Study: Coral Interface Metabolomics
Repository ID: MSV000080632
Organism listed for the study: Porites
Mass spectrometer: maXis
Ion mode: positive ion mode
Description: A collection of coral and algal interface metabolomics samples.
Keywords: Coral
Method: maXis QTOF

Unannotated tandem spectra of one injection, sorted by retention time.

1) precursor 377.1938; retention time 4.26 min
135.0693 100
107.0367 37
124.9879 27
209.1125 20
283.0224 16
201.1206 16
206.9874 15
306.8749 15
136.0766 14
95.0343 13
314.0236 12
179.1028 12
136.1090 11
232.0784 11
235.0375 11
106.0749 10
129.0071 10
167.0735 9
249.1404 9
262.9509 9
270.0939 9
164.9067 9

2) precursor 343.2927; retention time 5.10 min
240.2260 100
241.2287 25
183.1673 20
109.0870 14
95.0441 8
157.0928 8
234.1458 7
84.0633 7
122.0561 6
193.1196 6
242.2453 6
184.1803 6
262.1944 6
295.8809 6
46.9723 6
85.0854 6
93.0582 6
171.0025 5
188.0750 5
141.0613 5
282.9794 5
129.0412 4

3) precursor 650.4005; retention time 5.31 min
212.1216 100
439.2814 25
337.1010 23
260.1863 21
168.1298 18
213.1245 11
234.1852 9
394.3166 9
278.0815 9
251.1750 9
108.0664 9
180.0957 9
197.8134 9
212.1631 9
100.0986 8
510.0672 8
212.0115 8
374.2644 8
213.1506 8
161.1224 8
388.7287 8
441.2870 8

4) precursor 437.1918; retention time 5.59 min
437.1896 100
175.0715 13
343.2246 13
233.1370 11
327.2437 11
158.9171 10
122.0890 10
188.9675 10
121.0238 10
223.1061 10
254.0092 10
95.9320 9
303.1102 9
325.2115 9
336.3650 9
342.1133 9
302.9702 8
215.0997 8
120.0764 8
379.0837 8
305.1159 8
163.1349 8

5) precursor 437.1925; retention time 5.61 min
437.1925 100
173.0572 12
186.0548 11
125.0215 10
216.1068 10
295.0608 10
185.0068 10
379.3277 10
241.9639 9
162.8862 9
119.0742 9
221.0236 9
237.0018 9
107.0690 8
330.3257 8
203.0228 8
187.0649 8
177.1583 8
256.0187 8
183.0032 7
229.0092 7
255.0304 7

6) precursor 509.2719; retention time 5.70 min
509.2682 100
82.9313 14
157.0177 13
337.1157 13
97.0508 13
146.1687 13
430.0737 12
161.1323 12
219.0474 12
224.0955 11
298.9210 11
314.8095 11
449.2925 11
248.9929 11
321.2402 11
399.1227 11
202.0859 11
319.0421 10
329.1625 10
330.9358 10
344.1489 10
379.2881 10

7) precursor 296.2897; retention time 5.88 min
282.2756 100
137.0500 23
93.0485 14
191.0748 13
203.0765 13
71.0324 12
95.0713 12
151.0718 11
172.0804 11
262.8900 11
109.0566 11
125.0459 11
223.0259 11
136.1013 11
224.1138 11
173.0361 11
137.1037 10
86.0472 10
119.0742 10
214.0920 10
234.9220 10
49.8976 10

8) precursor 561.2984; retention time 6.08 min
561.3030 100
443.2401 18
442.2250 15
543.1348 12
335.8979 11
242.2784 11
112.9904 11
343.1246 11
177.1236 11
187.0835 11
507.2018 10
132.0895 10
278.2105 10
104.0920 9
99.0312 9
445.2610 9
274.1075 9
286.9984 9
410.7149 9
184.0640 9
331.0516 9
358.1623 8

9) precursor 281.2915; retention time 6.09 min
281.2900 100
97.0623 18
195.1785 8
84.0540 7
153.1286 5
111.0804 5
137.0476 5
279.1131 4
148.0592 3
80.9283 3
201.1206 3
197.0702 3
117.0478 3
168.1459 3
196.1865 3
97.9795 3
131.0770 3
223.2067 2
263.9092 2
121.0214 2
181.1626 2
119.0740 2

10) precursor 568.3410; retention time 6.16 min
184.0655 100
104.0925 32
86.0822 23
565.1200 22
248.1124 22
286.1346 20
439.3998 20
93.0523 19
465.2972 18
485.2266 18
550.3195 17
337.0978 17
548.1082 17
185.0661 16
242.2791 16
258.1156 16
405.2318 16
135.0651 16
249.1500 16
405.0664 15
334.7732 15
510.2555 15

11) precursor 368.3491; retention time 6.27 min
210.2141 100
211.2163 31
107.0746 21
97.0869 15
209.1526 13
304.2863 13
111.0337 13
95.0711 12
82.0087 12
128.1322 12
211.1237 12
125.0592 11
142.1447 11
137.0874 11
180.1501 11
87.9219 11
281.1396 11
119.0741 11
137.1409 11
304.2620 10
179.1334 10
81.0536 10

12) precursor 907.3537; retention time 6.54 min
467.1473 100
468.1477 24
365.2032 15
449.1316 11
469.1577 11
366.2102 11
508.1666 9
117.0809 9
445.1636 7
447.1592 6
450.1346 6
486.3198 6
367.2141 6
470.1499 6
485.1545 6
468.2063 5
486.1629 5
520.1142 5
452.0742 4
645.2189 4
905.2961 4
461.7708 4
